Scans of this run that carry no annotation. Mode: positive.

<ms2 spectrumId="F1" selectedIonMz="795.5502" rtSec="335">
<masses>116.1067 319.0942 339.1455 358.8156 389.8140 407.2354 408.1234 408.2159 408.2441 409.2057 413.2631 446.8019 456.1349 524.8097 549.2576 565.7755 599.2772 615.5867 634.0082 686.4362 705.7755 795.5424</masses>
<heights>0.10 0.07 0.06 0.08 0.10 0.10 0.07 0.07 0.07 0.06 0.15 0.06 0.07 0.07 0.07 0.07 0.07 0.06 0.08 0.07 0.07 1.00</heights>
</ms2>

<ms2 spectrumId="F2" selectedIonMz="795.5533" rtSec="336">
<masses>287.1330 287.9598 331.2095 338.8157 343.1413 375.2098 407.2313 413.2877 417.0779 443.1912 447.2984 452.2114 460.8311 467.1158 483.8805 487.1915 533.0396 595.7452 616.7625 643.1818 651.0039 750.0871</masses>
<heights>0.64 0.46 0.79 0.46 1.00 0.71 0.41 0.98 0.56 0.57 0.76 0.49 0.35 0.75 0.71 0.60 0.49 0.43 0.56 0.48 0.49 0.57</heights>
</ms2>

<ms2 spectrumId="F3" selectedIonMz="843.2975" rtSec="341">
<masses>233.0482 251.0527 269.0667 291.0869 309.0957 382.1086 383.1163 400.1190 401.1276 403.1630 413.1205 415.1437 418.1262 419.1350 441.1202 442.1236 447.1391 459.1312 460.1337 461.1292 463.1244 477.1416</masses>
<heights>0.07 0.07 0.11 0.07 0.07 0.09 0.11 0.15 0.14 0.07 0.07 0.08 0.07 0.07 0.59 0.29 0.06 1.00 0.25 0.08 0.05 0.08</heights>
</ms2>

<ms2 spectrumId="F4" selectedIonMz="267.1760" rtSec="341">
<masses>72.0185 88.9692 88.9955 98.9854 99.8741 103.0617 109.0293 144.0833 167.0315 173.0576 179.0360 179.0760 217.9835 230.0256 235.9953 252.0671 255.0398 262.0771 265.0335</masses>
<heights>0.09 0.10 0.08 1.00 0.05 0.07 0.08 0.06 0.09 0.06 0.07 0.06 0.05 0.10 0.06 0.07 0.07 0.07 0.05</heights>
</ms2>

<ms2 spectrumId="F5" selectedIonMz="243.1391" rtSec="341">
<masses>105.0390 108.0196 109.0286 110.0384 112.0467 117.0672 125.1616 147.0899 157.0856 159.0624 163.0785 171.0969 174.9847 183.0287 183.0879 189.0276 193.0174 196.8872 205.9994 231.0284 233.0526 235.0371</masses>
<heights>0.28 0.29 0.54 0.48 0.32 0.36 0.29 0.35 0.37 0.30 0.33 0.31 0.31 0.31 0.30 0.32 0.31 0.32 0.29 1.00 0.46 0.29</heights>
</ms2>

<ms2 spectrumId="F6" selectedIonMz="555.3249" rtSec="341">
<masses>121.0631 136.0794 159.0147 163.0734 177.0294 177.0893 189.0550 191.1075 233.0921 234.0974 255.2477 289.1555 290.1584 301.8177 307.1601 323.1738 400.1293 400.1731 423.1191 425.1809 441.1181 450.3424</masses>
<heights>0.25 0.22 0.22 0.26 0.29 0.21 0.23 0.24 0.60 0.28 0.31 1.00 0.50 0.24 0.27 0.21 0.27 0.22 0.22 0.26 0.22 0.25</heights>
</ms2>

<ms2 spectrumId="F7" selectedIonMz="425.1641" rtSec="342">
<masses>109.0272 135.0425 135.0809 137.0625 150.0701 163.0769 165.0936 181.0479 195.1034 228.1135 231.0326 233.0544 249.0445 251.0689 269.0707 273.0757 287.0856 310.1076 327.1149 383.1103 401.1352 419.1395</masses>
<heights>0.53 0.48 0.99 0.49 0.51 0.90 0.59 0.46 0.42 0.52 0.54 0.65 0.44 0.50 0.59 1.00 0.61 0.43 0.47 0.58 0.57 0.52</heights>
</ms2>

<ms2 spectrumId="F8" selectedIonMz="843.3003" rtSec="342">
<masses>233.0485 251.0626 269.0711 309.0997 310.0998 382.1060 383.1131 397.1283 400.1196 401.1262 402.1276 403.1658 418.1365 419.1347 441.1214 442.1236 447.1380 459.1333 460.1346 461.1365 463.1302 477.1469</masses>
<heights>0.10 0.18 0.09 0.07 0.07 0.11 0.07 0.10 0.13 0.23 0.09 0.06 0.08 0.06 0.57 0.27 0.07 1.00 0.28 0.09 0.06 0.11</heights>
</ms2>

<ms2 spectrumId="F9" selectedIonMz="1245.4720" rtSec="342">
<masses>251.0543 382.1057 397.1287 400.1204 415.1448 441.1202 442.1234 459.1323 460.1344 461.1362 477.1405 478.1432 843.2902 844.2910 845.2968</masses>
<heights>0.06 0.05 0.05 0.08 0.04 0.65 0.14 1.00 0.42 0.04 0.13 0.07 0.32 0.16 0.04</heights>
</ms2>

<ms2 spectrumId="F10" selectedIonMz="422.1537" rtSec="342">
<masses>135.0831 137.0601 161.0735 163.0763 177.0885 179.0759 181.0490 191.0433 195.0981 207.1004 215.0386 233.0510 245.0541 249.0499 251.0582 263.0574 269.0724 291.0894 309.1038 400.1223 401.1220 419.1465</masses>
<heights>0.54 0.46 0.42 1.00 0.39 0.50 0.46 0.64 0.80 0.45 0.67 0.82 0.54 0.44 0.95 0.44 0.72 0.91 0.60 0.50 0.44 0.60</heights>
</ms2>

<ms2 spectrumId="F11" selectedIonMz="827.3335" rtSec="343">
<masses>215.9605 228.8708 229.1087 243.0611 316.8756 359.6866 379.1171 397.1606 398.1529 423.1762 423.3195 424.4013 425.1559 426.1616 443.1584 446.1468 459.1317 477.0786 546.1967 670.5255 743.0874 825.5580</masses>
<heights>0.25 0.18 0.15 0.17 0.20 0.17 0.16 0.23 0.16 0.20 0.16 0.23 1.00 0.40 0.32 0.18 0.19 0.19 0.18 0.21 0.18 0.17</heights>
</ms2>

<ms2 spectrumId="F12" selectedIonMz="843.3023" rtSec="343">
<masses>177.1899 217.0147 220.9288 239.7986 260.9987 304.1455 359.1281 378.3231 383.1251 401.1174 416.1594 418.3344 420.1478 431.1273 432.9310 433.1546 441.1102 442.1187 459.1316 461.1489 472.1227 512.4086</masses>
<heights>0.32 0.24 0.23 0.28 0.21 0.22 0.22 0.33 0.27 0.21 0.26 0.22 0.32 0.22 0.25 0.26 0.43 0.22 1.00 0.32 0.25 0.32</heights>
</ms2>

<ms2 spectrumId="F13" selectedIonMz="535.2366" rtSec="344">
<masses>107.0494 119.0892 123.0573 136.0820 143.0101 143.0705 171.0681 173.0993 226.9327 238.1493 263.1636 269.0726 307.9963 322.2048 330.8432 341.1177 353.9792 368.2408 411.0873 412.0200 533.3711 535.2360</masses>
<heights>0.42 0.37 0.30 0.50 0.34 0.37 0.32 0.34 0.43 0.37 0.36 0.36 0.30 0.32 0.32 0.30 0.37 0.35 0.30 0.33 0.66 1.00</heights>
</ms2>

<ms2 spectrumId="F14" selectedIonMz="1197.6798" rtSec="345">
<masses>139.9186 378.8224 433.9749 452.2360 521.1311 535.2255 536.2287 538.9318 550.0964 637.8113 678.4489 685.2621 685.4257 686.4492 687.4991 725.2105 760.4287 844.9066 855.9749 875.9345 898.0436 917.9783</masses>
<heights>0.21 0.22 0.22 0.27 0.19 1.00 0.97 0.22 0.24 0.19 0.26 0.24 0.58 0.21 0.22 0.20 0.32 0.24 0.32 0.25 0.21 0.28</heights>
</ms2>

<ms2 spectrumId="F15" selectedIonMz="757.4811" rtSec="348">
<masses>141.0511 232.9235 246.1117 345.1868 371.2149 375.2213 377.1631 404.4207 405.2776 407.2123 408.1757 408.2159 422.1210 492.8263 525.7995 540.3799 581.9183 645.4147 685.3936 711.9540 726.8528 737.5537</masses>
<heights>0.71 0.78 0.84 0.69 0.67 0.93 0.80 0.76 0.75 0.73 0.82 0.76 0.71 0.78 0.76 0.93 0.78 1.00 0.71 0.80 0.78 0.82</heights>
</ms2>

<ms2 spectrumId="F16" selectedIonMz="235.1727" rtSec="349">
<masses>64.0088 73.9980 106.0840 107.0495 109.1479 123.0447 123.0840 127.0502 128.0662 133.1060 146.8535 149.0614 163.0787 176.1056 177.0912 179.1063 180.1127 188.0112 210.1248 219.0870 219.1355 220.1488</masses>
<heights>0.16 0.16 0.14 0.15 0.14 0.17 0.18 0.14 0.14 0.14 0.14 0.15 0.15 0.15 0.27 1.00 0.16 0.17 0.14 0.15 0.15 0.15</heights>
</ms2>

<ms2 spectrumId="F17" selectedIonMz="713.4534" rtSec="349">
<masses>155.0699 171.0634 232.1012 272.0424 273.1169 274.1968 327.2085 371.1498 372.1129 374.2621 376.1164 378.1843 407.1809 426.9107 440.0920 465.1696 466.1486 480.6855 517.0059 564.7061 664.8641 713.4428</masses>
<heights>0.14 0.11 0.13 0.14 0.11 0.15 0.14 0.11 0.11 0.13 0.11 0.11 0.15 0.11 0.12 0.28 0.10 0.15 0.12 0.10 0.14 1.00</heights>
</ms2>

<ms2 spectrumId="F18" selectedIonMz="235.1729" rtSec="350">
<masses>91.0587 98.9713 105.0677 107.0496 117.0695 123.0444 131.0861 133.0969 135.0804 137.0931 143.8208 147.0732 154.9404 159.1153 160.8548 163.0795 163.1143 178.0868 179.1066 180.1084 191.1499 235.1706</masses>
<heights>0.21 0.21 0.22 0.47 0.45 0.20 0.20 0.22 0.42 0.20 0.23 0.21 0.18 0.18 0.21 0.28 0.20 0.20 1.00 0.20 0.19 0.79</heights>
</ms2>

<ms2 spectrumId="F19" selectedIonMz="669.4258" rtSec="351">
<masses>147.1142 164.0842 184.1048 189.0470 243.1139 259.1183 273.1401 287.1365 305.8910 330.8947 352.9100 358.1978 386.1134 389.7789 391.1829 405.1257 440.2174 444.9782 498.0541 557.6531 651.2888 669.4183</masses>
<heights>0.11 0.12 0.12 0.12 0.10 0.14 0.12 0.11 0.15 0.10 0.12 0.11 0.13 0.13 0.12 0.12 0.13 0.11 0.15 0.11 0.11 1.00</heights>
</ms2>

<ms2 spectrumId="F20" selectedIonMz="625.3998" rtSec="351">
<masses>77.0822 171.0581 199.0998 205.0865 216.0925 227.1293 228.1341 243.1091 257.1294 295.1474 327.0502 339.3180 394.9196 414.9349 427.9314 489.0255 514.2719 558.0621 565.9935 581.2421 622.4133 623.4164</masses>
<heights>0.72 0.79 0.67 1.00 0.90 0.93 0.79 0.71 0.86 0.67 0.81 0.69 0.83 0.78 0.72 0.72 0.74 0.83 1.00 0.88 0.74 0.69</heights>
</ms2>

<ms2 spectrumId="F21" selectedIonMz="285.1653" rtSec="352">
<masses>60.0482 70.0993 91.0562 95.0497 97.0019 97.0246 105.0708 117.0707 119.0863 132.0946 133.1004 134.9400 138.0300 141.0108 147.1167 155.0344 173.0368 173.0696 174.0406 175.0412 183.1203 201.1634</masses>
<heights>0.06 0.05 0.09 0.12 0.10 0.06 0.14 0.09 0.08 0.05 0.07 0.07 0.06 0.09 0.21 0.06 1.00 0.06 0.10 0.11 0.06 0.07</heights>
</ms2>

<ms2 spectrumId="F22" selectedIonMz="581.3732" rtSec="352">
<masses>126.0650 127.0457 155.0683 169.0827 214.1133 227.1363 232.1010 243.0520 243.1196 257.9788 271.1468 272.0652 301.2026 304.1388 331.2275 332.1627 347.1790 371.7672 383.1700 461.3908 567.2057 581.3663</masses>
<heights>0.06 0.06 0.13 0.06 0.11 0.08 0.07 0.06 0.06 0.06 0.06 0.07 0.06 0.06 0.06 0.06 0.07 0.07 0.08 0.06 0.06 1.00</heights>
</ms2>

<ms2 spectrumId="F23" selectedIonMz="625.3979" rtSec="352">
<masses>213.1184 227.1251 269.1350 276.8958 295.9478 307.1469 317.1523 339.1454 361.3382 375.7921 379.0167 380.8089 438.0191 499.1735 518.3369 538.2675 539.1036 553.1638 567.2958 622.3851 622.4221 625.3956</masses>
<heights>0.27 0.29 0.33 0.28 0.26 0.29 0.33 0.40 0.31 0.29 0.30 0.25 0.29 0.33 0.28 0.26 0.28 0.34 0.35 0.59 0.62 1.00</heights>
</ms2>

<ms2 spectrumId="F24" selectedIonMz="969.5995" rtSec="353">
<masses>133.9799 200.9263 248.9517 297.0239 305.1393 305.1844 308.1505 309.1330 353.1452 437.0865 491.8017 493.1576 544.7886 574.1187 677.6155 685.0756 685.4352 685.5081 686.4263 687.4493 749.2476 767.1680</masses>
<heights>0.14 0.16 0.11 0.15 0.12 0.16 0.19 0.13 0.11 0.13 0.11 0.15 0.13 0.12 0.11 0.11 1.00 0.11 0.46 0.27 0.12 0.12</heights>
</ms2>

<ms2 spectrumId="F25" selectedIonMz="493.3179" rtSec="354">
<masses>111.0419 127.0344 145.0668 150.0689 197.9778 227.9054 243.1233 254.1284 259.1172 260.0992 286.1017 287.1382 316.3941 329.8055 341.2266 374.2156 383.1583 410.1360 426.1499 430.0620 446.0530 493.3117</masses>
<heights>0.14 0.18 0.18 0.17 0.15 0.12 0.28 0.11 0.14 0.11 0.11 0.16 0.15 0.12 0.14 0.12 0.13 0.16 0.13 0.12 0.15 1.00</heights>
</ms2>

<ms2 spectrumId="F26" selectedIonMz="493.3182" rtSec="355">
<masses>152.1583 170.0987 174.8715 212.0128 251.1294 258.0522 259.1212 265.0269 283.0431 289.0143 289.9320 295.1333 310.8324 319.9406 336.3179 362.0610 383.1426 399.2657 405.1587 408.7466 437.1976 493.3161</masses>
<heights>0.15 0.13 0.16 0.11 0.11 0.12 0.11 0.15 0.14 0.14 0.12 0.13 0.16 0.12 0.14 0.12 0.12 0.13 0.13 0.11 0.13 1.00</heights>
</ms2>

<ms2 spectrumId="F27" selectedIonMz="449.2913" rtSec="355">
<masses>109.0937 110.9769 122.0989 127.0355 159.9698 172.9476 199.9232 218.0804 233.0905 251.0948 263.1446 264.9362 297.2708 301.1403 305.9393 335.3805 371.1495 383.1465 383.4466 385.6712 423.1805 449.2910</masses>
<heights>0.15 0.14 0.16 0.17 0.15 0.17 0.12 0.13 0.14 0.12 0.12 0.29 0.15 0.13 0.12 0.13 0.12 0.12 0.14 0.20 0.23 1.00</heights>
</ms2>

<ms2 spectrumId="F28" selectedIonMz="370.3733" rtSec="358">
<masses>72.9669 87.9080 100.0751 100.1122 101.1195 102.9708 137.9135 139.9777 142.1611 142.1861 143.1611 147.1165 153.0583 173.0367 174.0934 193.1573 198.8076 202.1803 270.9601 284.2063 324.3309 325.3353</masses>
<heights>0.09 0.08 0.10 0.62 0.10 0.09 0.08 0.12 1.00 0.10 0.20 0.10 0.08 0.07 0.10 0.10 0.09 0.35 0.08 0.08 0.10 0.09</heights>
</ms2>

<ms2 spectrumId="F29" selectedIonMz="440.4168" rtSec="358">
<masses>102.0918 109.0979 112.8550 128.1045 146.8752 199.9402 202.8692 205.1690 239.2362 256.7304 266.9909 283.2612 284.2667 293.1128 300.2871 315.1281 338.9292 340.3176 341.3261 342.3445 384.3528 433.1591</masses>
<heights>0.31 0.12 0.12 0.21 0.10 0.13 0.11 0.14 0.11 0.10 0.10 0.86 0.51 0.12 0.16 0.14 0.11 1.00 0.31 0.11 0.10 0.10</heights>
</ms2>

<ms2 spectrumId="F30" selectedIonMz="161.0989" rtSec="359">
<masses>69.0104 88.0872 102.0478 103.0596 104.9534 105.0696 115.0525 115.0795 116.0659 117.0700 121.0718 121.8307 121.9823 129.0636 130.0717 131.0507 132.0506 133.1036 145.0719 146.0740 161.0953</masses>
<heights>0.39 0.27 0.44 0.32 0.10 0.40 0.85 0.07 0.51 0.71 0.39 0.16 0.16 0.40 0.34 0.37 0.73 0.32 1.00 0.56 0.26</heights>
</ms2>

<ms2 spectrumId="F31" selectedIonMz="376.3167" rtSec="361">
<masses>102.0916 123.1105 125.1328 128.1057 145.0503 177.1478 184.1264 189.9292 202.1047 202.9261 204.8586 234.0764 261.8261 294.0645 294.1908 307.1035 311.2937 322.9098 326.3344 331.2061 368.3474 370.1499</masses>
<heights>0.51 0.92 0.45 0.53 1.00 0.31 0.35 0.54 0.63 0.43 0.51 0.46 0.45 0.43 0.42 0.48 0.99 0.45 0.33 0.40 0.84 0.31</heights>
</ms2>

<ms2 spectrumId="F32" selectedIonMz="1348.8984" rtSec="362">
<masses>107.9680 129.9879 132.9844 283.7639 366.1364 429.1715 445.8939 465.1610 548.8661 665.4393 685.4359 685.5443 686.4338 686.7703 687.4364 701.3964 703.4282 835.3326 933.5253 1004.8737 1211.1013 1316.0111</masses>
<heights>0.18 0.23 0.23 0.19 0.17 0.16 0.22 0.19 0.19 0.17 1.00 0.17 0.86 0.29 0.28 0.17 0.22 0.16 0.25 0.30 0.16 0.18</heights>
</ms2>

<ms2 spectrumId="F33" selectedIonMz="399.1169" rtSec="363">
<masses>78.0443 123.0132 172.9607 176.9992 179.0230 180.0361 214.9977 218.0568 225.8608 228.9812 230.9801 231.0560 232.0402 239.0071 240.0390 253.0252 264.0040 265.0236 286.9775 331.0458 333.0414 345.0533</masses>
<heights>0.43 0.32 0.32 0.30 0.47 0.59 1.00 0.37 0.32 0.72 0.36 0.34 0.36 0.35 0.30 0.41 0.34 0.41 0.52 0.86 0.39 0.31</heights>
</ms2>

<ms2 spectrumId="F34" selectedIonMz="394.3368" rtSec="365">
<masses>97.9658 116.0529 119.0914 125.9331 132.1042 145.1051 147.1163 160.9731 162.1317 214.1276 227.1218 230.1492 242.9990 252.0195 268.9389 270.0432 287.0348 293.0648 305.2850 332.2132 354.9049 365.1158</masses>
<heights>0.64 0.66 0.74 1.00 0.88 0.90 0.60 0.60 0.74 0.62 0.60 0.83 0.69 0.66 0.84 0.69 0.71 0.57 0.67 0.67 0.71 0.59</heights>
</ms2>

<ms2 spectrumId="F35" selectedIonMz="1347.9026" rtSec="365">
<masses>87.9545 184.1638 243.9400 394.3376 495.2632 511.7734 573.1696 605.9258 681.3553 685.4351 686.3101 686.4415 687.4231 688.4548 721.0363 727.4745 759.0083 804.5405 849.2805 916.0141 1040.9819 1059.9401</masses>
<heights>0.14 0.13 0.13 0.16 0.14 0.14 0.13 0.13 0.21 1.00 0.14 0.54 0.17 0.18 0.14 0.13 0.13 0.15 0.18 0.14 0.15 0.14</heights>
</ms2>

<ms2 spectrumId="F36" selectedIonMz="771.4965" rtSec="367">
<masses>108.0838 127.0300 140.0174 171.0579 199.0883 200.0978 213.1213 259.1084 261.0921 291.2485 329.2419 331.1913 391.1904 441.2323 441.2616 473.2741 556.0087 599.1016 682.3383 755.6898 763.7484 771.4864</masses>
<heights>0.15 0.12 0.12 0.12 0.12 0.14 0.10 0.10 0.16 0.10 0.12 0.10 0.11 0.10 0.11 0.10 0.12 0.11 0.12 0.11 0.11 1.00</heights>
</ms2>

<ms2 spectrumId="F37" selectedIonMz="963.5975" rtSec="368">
<masses>301.1393 302.1440 685.4313 686.4395 687.4393</masses>
<heights>0.22 0.07 1.00 0.45 0.07</heights>
</ms2>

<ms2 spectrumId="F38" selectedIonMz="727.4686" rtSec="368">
<masses>60.0251 171.0736 184.1138 197.2253 214.1192 227.1341 228.1370 259.9197 305.2402 375.2214 421.1688 480.2433 501.4753 542.5706 558.9742 643.3484 648.1531 660.4886 685.4385 686.4358 687.4268 727.4577</masses>
<heights>0.07 0.06 0.07 0.07 0.09 0.07 0.08 0.06 0.07 0.06 0.06 0.06 0.07 0.06 0.07 0.06 0.06 0.06 0.54 0.13 0.14 1.00</heights>
</ms2>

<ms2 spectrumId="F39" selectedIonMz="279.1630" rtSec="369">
<masses>75.0185 91.0690 109.0336 121.0275 148.9010 149.0240 150.0271 155.9751 167.0393 169.9716 212.0159 224.1147 263.1158 266.1364</masses>
<heights>0.05 0.05 0.06 0.12 0.05 1.00 0.13 0.04 0.05 0.04 0.05 0.04 0.04 0.04</heights>
</ms2>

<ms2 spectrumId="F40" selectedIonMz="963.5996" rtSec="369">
<masses>133.9846 239.0628 248.0608 260.7579 261.1147 301.1392 302.1448 309.9946 329.0218 335.1002 356.9556 402.2543 416.1153 494.1042 607.3973 666.4662 683.3892 685.4323 686.3719 686.4382 687.4464 687.7927</masses>
<heights>0.06 0.05 0.05 0.07 0.06 0.16 0.05 0.05 0.07 0.07 0.07 0.07 0.07 0.05 0.06 0.07 0.06 1.00 0.07 0.46 0.24 0.05</heights>
</ms2>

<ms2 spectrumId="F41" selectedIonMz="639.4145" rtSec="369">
<masses>130.0695 142.0603 155.0723 188.0590 199.0970 227.1341 262.1771 291.0551 296.9108 304.1633 306.3226 315.0880 344.4034 389.8494 391.1917 395.4772 489.1044 513.2568 553.2997 554.2944 612.4207 639.4083</masses>
<heights>0.04 0.04 0.04 0.04 0.04 0.04 0.04 0.05 0.04 0.04 0.04 0.04 0.04 0.05 0.04 0.04 0.04 0.04 0.17 0.12 0.04 1.00</heights>
</ms2>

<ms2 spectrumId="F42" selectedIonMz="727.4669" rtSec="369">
<masses>133.0991 247.9981 260.1264 283.1070 290.1220 331.0285 345.7418 372.2396 383.1469 450.9976 452.2708 467.8991 613.6378 619.4148 684.1178 685.1777 685.4354 685.6543 686.4330 687.4436 723.4818 727.4570</masses>
<heights>0.05 0.05 0.05 0.07 0.05 0.05 0.05 0.05 0.05 0.05 0.05 0.06 0.06 0.05 0.05 0.05 1.00 0.07 0.38 0.08 0.06 0.35</heights>
</ms2>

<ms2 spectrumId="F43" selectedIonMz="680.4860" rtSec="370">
<masses>111.0420 200.1035 243.1142 308.1331 316.2776 363.1794 383.1383 384.1409 402.2304 419.2348 439.2042 448.6844 495.2675 496.2720 550.1442 551.3221 552.3392 597.3158 607.3882 608.3817 663.4498 664.4624</masses>
<heights>0.13 0.15 0.13 0.13 0.13 0.13 0.19 0.13 0.13 0.13 0.70 0.13 1.00 0.47 0.14 0.61 0.20 0.13 0.34 0.37 0.15 0.17</heights>
</ms2>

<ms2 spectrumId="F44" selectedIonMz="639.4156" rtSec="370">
<masses>133.9868 139.0655 141.0537 146.9789 155.0701 171.0683 192.9581 199.0951 214.1190 215.1074 235.8944 243.1187 274.1241 287.1448 306.1761 335.1473 391.1863 416.9639 458.5223 553.1448 553.2991 639.4084</masses>
<heights>0.03 0.03 0.03 0.03 0.04 0.03 0.03 0.06 0.04 0.04 0.04 0.06 0.03 0.03 0.04 0.04 0.03 0.03 0.03 0.03 0.05 1.00</heights>
</ms2>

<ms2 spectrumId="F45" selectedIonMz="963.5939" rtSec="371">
<masses>130.0059 132.9911 298.1430 301.1424 303.1469 304.3059 381.9865 410.7166 434.9544 449.3588 491.1882 608.3962 630.2947 637.1889 672.3463 675.9429 685.4340 685.6149 686.4371 687.4261 815.4619 819.9296</masses>
<heights>0.22 0.19 0.16 0.37 0.20 0.17 0.20 0.14 0.26 0.22 0.14 0.15 0.15 0.17 0.16 0.15 1.00 0.23 0.80 0.29 0.17 0.16</heights>
</ms2>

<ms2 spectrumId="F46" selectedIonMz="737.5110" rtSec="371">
<masses>133.0875 244.8580 278.2221 301.1541 303.9548 382.8077 400.8502 413.1524 413.9538 418.0904 422.0880 455.3485 479.2941 525.7581 577.2990 607.3969 610.0731 649.3440 652.3804 687.4947 732.2065 737.5014</masses>
<heights>0.07 0.08 0.06 0.10 0.08 0.07 0.07 0.09 0.11 0.09 0.07 0.07 0.09 0.12 0.08 0.08 0.07 0.07 0.09 0.07 0.07 1.00</heights>
</ms2>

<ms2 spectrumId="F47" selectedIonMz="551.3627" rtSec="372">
<masses>95.0149 112.0782 142.0669 155.0685 165.0670 218.0775 228.9402 232.9234 244.1236 269.8668 294.1119 303.1399 331.1715 381.0690 389.1381 425.1972 461.2025 465.2495 466.2381 466.7585 505.8298 548.4178</masses>
<heights>0.31 0.46 0.35 0.38 0.32 0.38 0.38 0.32 0.32 0.33 0.32 0.41 0.32 0.40 0.35 0.52 0.32 1.00 0.50 0.35 0.40 0.38</heights>
</ms2>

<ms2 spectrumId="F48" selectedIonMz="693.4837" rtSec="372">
<masses>105.0716 132.9888 149.0175 240.0638 281.1611 301.1362 317.0848 319.1544 363.1866 373.6652 389.1263 409.6887 441.8678 446.2211 487.3098 496.2517 551.3207 586.6085 600.8807 616.9647 626.0197 693.4758</masses>
<heights>0.06 0.07 0.06 0.06 0.06 0.06 0.05 0.05 0.06 0.07 0.07 0.07 0.06 0.08 0.08 0.06 0.07 0.06 0.07 0.07 0.06 1.00</heights>
</ms2>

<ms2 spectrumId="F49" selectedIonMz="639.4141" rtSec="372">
<masses>110.0228 127.0748 129.0229 211.0084 214.1103 225.1107 235.0301 285.8190 288.9297 301.6759 328.8988 391.1987 409.2457 414.6546 437.9023 451.2720 464.8041 467.0682 490.8265 524.7089 526.1369 542.0789</masses>
<heights>0.69 0.84 0.96 1.00 0.69 0.64 0.67 0.69 0.84 0.80 0.84 0.85 0.78 0.89 0.82 0.75 0.82 0.73 0.71 0.78 0.73 0.71</heights>
</ms2>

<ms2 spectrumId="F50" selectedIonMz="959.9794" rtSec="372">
<masses>152.0159 297.0820 297.1644 298.2049 301.1367 302.1393 367.8059 371.1495 387.2127 453.1681 480.2444 509.3542 518.8171 568.6190 613.1788 655.9436 666.7893 670.8710 685.4231 686.4496 693.3046 898.0088</masses>
<heights>0.14 0.18 0.17 0.22 0.56 0.17 0.15 0.18 0.14 0.19 0.17 0.14 0.22 0.16 0.17 0.16 0.15 0.14 1.00 0.31 0.17 0.14</heights>
</ms2>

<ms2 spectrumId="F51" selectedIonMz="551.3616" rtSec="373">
<masses>98.0349 111.0395 119.9620 127.0374 142.0623 154.0251 155.0555 171.0662 183.1069 186.0859 186.1058 199.0945 215.0854 229.9262 287.1492 425.2008 465.2287 465.2567 466.2473 467.2446 479.2607 551.3546</masses>
<heights>0.05 0.08 0.04 0.08 0.06 0.04 0.05 0.07 0.06 0.08 0.06 0.05 0.05 0.04 0.05 0.06 0.12 0.09 0.06 0.06 0.08 1.00</heights>
</ms2>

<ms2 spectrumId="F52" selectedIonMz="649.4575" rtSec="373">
<masses>144.9472 160.1185 197.0158 226.9452 259.2047 290.9159 319.1689 324.8905 342.3639 345.9268 358.3897 401.1614 419.9118 422.7061 461.9556 482.2795 510.5998 542.9602 554.4990 603.4014 618.4444 649.4494</masses>
<heights>0.07 0.05 0.05 0.05 0.05 0.05 0.05 0.05 0.04 0.05 0.06 0.05 0.05 0.06 0.07 0.04 0.06 0.05 0.05 0.05 0.05 1.00</heights>
</ms2>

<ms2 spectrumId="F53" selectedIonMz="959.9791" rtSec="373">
<masses>117.0889 129.0524 167.0831 182.0984 226.9572 296.1534 298.9652 404.0847 413.4401 472.8416 473.0320 477.1054 526.9184 570.6050 635.8087 665.4493 666.7952 685.4337 686.4109 686.4612 938.5241 957.8657</masses>
<heights>0.36 0.26 0.23 0.23 0.30 0.29 0.29 0.29 0.22 0.30 0.25 0.21 0.34 0.26 0.21 0.23 0.29 1.00 0.23 0.38 0.25 0.21</heights>
</ms2>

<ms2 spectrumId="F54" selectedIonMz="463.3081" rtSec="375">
<masses>147.1166 199.1110 201.1185 216.0896 226.9993 263.9657 279.0065 289.3261 295.1680 307.9936 331.2243 337.1559 353.0222 365.1415 366.1441 377.1938 392.3529 424.1452 437.1910 438.6655 440.1549 463.3016</masses>
<heights>0.07 0.09 0.07 0.14 0.08 0.09 0.09 0.08 0.06 0.08 0.10 0.11 0.09 0.06 0.08 0.09 0.07 0.08 0.07 0.08 0.08 1.00</heights>
</ms2>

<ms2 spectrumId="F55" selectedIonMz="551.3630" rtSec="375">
<masses>92.0709 111.0001 127.0436 156.0871 171.0633 215.0844 227.2059 231.8497 235.8642 236.9536 237.9718 250.8587 299.9193 304.1467 309.1404 315.1955 318.9949 331.1663 358.2807 366.8643 368.3448 523.9578</masses>
<heights>0.83 0.87 0.83 0.81 0.83 0.91 0.81 0.85 0.93 0.76 0.93 0.91 0.91 0.96 0.78 0.76 0.87 1.00 0.85 0.76 0.81 0.81</heights>
</ms2>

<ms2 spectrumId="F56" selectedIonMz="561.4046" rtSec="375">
<masses>205.1065 209.1337 271.9310 301.1304 314.0941 316.1716 325.9174 332.1268 367.1960 393.2168 394.7100 396.6856 414.6674 421.1678 423.0974 461.2118 497.6634 503.0948 518.1653 556.0375 558.0433 559.3888</masses>
<heights>0.54 0.60 0.52 0.66 0.60 0.54 0.63 0.63 0.55 0.55 0.61 0.64 0.61 0.57 0.58 0.55 0.67 0.60 0.57 0.52 0.57 1.00</heights>
</ms2>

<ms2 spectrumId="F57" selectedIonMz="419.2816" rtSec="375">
<masses>96.8816 107.0518 121.0260 144.0429 146.1069 147.1217 149.0590 197.0215 199.0942 234.0825 274.0520 293.1261 293.1337 293.1445 297.1065 310.2577 334.1833 339.9673 367.1884 371.2459 375.1677 412.4373</masses>
<heights>0.59 0.59 0.91 0.60 0.62 0.84 0.69 0.64 0.81 1.00 0.66 0.79 0.64 0.81 0.71 0.48 0.62 0.60 0.50 0.50 0.62 0.83</heights>
</ms2>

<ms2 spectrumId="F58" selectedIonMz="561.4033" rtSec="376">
<masses>133.9708 134.0860 143.0771 147.0853 178.8952 206.1568 222.0934 226.8614 254.9925 271.1373 275.1041 277.1844 281.3084 349.6536 376.8658 387.8128 393.2208 428.8418 471.1512 493.9674 517.2733 561.3962</masses>
<heights>0.08 0.06 0.06 0.06 0.06 0.06 0.06 0.06 0.06 0.08 0.06 0.06 0.07 0.06 0.07 0.09 0.13 0.06 0.06 0.07 0.08 1.00</heights>
</ms2>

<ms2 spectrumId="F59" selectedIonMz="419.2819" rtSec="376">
<masses>123.1106 149.0736 161.9168 185.8725 188.1369 216.8979 219.0960 228.2003 229.1485 243.0833 246.0963 269.0211 278.7938 290.8923 293.1302 313.1918 313.2306 315.1073 316.7913 317.1598 382.0532 416.2698</masses>
<heights>0.73 0.63 0.66 0.92 0.51 0.53 0.71 0.66 0.61 0.66 0.64 0.78 0.49 0.68 0.56 0.53 0.68 0.68 0.56 0.59 1.00 0.47</heights>
</ms2>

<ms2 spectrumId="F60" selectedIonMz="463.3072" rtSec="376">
<masses>98.0350 102.0922 171.0711 185.1216 196.9433 201.0197 254.9956 279.9781 282.1904 287.2344 301.8942 305.2196 308.1648 315.1780 315.9947 324.8907 367.2113 377.1789 419.8102 425.6618 437.1732 463.3030</masses>
<heights>0.15 0.20 0.15 0.20 0.16 0.13 0.20 0.14 0.14 0.15 0.18 0.15 0.20 0.15 0.15 0.14 0.17 0.19 0.15 0.14 0.20 1.00</heights>
</ms2>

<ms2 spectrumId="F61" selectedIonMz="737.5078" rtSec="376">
<masses>111.0567 185.0566 217.1090 268.8253 296.9453 302.8286 324.9589 338.1825 370.0198 386.8453 396.2141 401.2334 449.4861 489.0652 525.6266 608.7523 612.7758 649.1776 693.0070 735.3994 735.4534 737.5036</masses>
<heights>0.24 0.13 0.16 0.14 0.14 0.17 0.12 0.11 0.18 0.15 0.14 0.13 0.17 0.13 0.17 0.19 0.11 0.14 0.14 0.19 0.16 1.00</heights>
</ms2>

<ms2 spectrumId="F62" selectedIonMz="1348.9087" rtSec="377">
<masses>107.9680 260.9220 296.8322 394.3622 419.2883 460.6948 478.2845 552.3455 599.0292 620.8129 684.4775 685.4353 685.7643 686.4363 686.5547 687.4477 692.8342 858.8912 929.5649 1092.9436 1107.2617 1110.0715</masses>
<heights>0.08 0.06 0.06 0.06 0.09 0.06 0.09 0.09 0.06 0.08 0.07 1.00 0.07 0.93 0.06 0.16 0.06 0.07 0.07 0.08 0.12 0.08</heights>
</ms2>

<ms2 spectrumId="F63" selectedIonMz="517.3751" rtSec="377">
<masses>102.0922 123.1128 143.0938 215.0494 220.0810 249.9296 254.9734 256.8582 270.2368 279.1262 289.7495 295.1407 305.0805 320.9244 327.7921 335.8587 377.9059 393.3549 454.7548 500.3665 515.3647 517.3720</masses>
<heights>0.08 0.09 0.11 0.08 0.09 0.10 0.09 0.09 0.09 0.10 0.08 0.10 0.09 0.09 0.09 0.09 0.09 0.09 0.09 0.09 0.09 1.00</heights>
</ms2>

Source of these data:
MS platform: maXis
Study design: A library of known pharmacologically active compounds was pooled by plate row and analysed by LC-MS/MS to build reference spectra for a spectral library. Each run holds a pool of compounds from one library stock plate, with no biological comparison.
Run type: standard
Dose: 10 µM
Extract: methanol
Dataset: NIH Pharmacologically Active Library
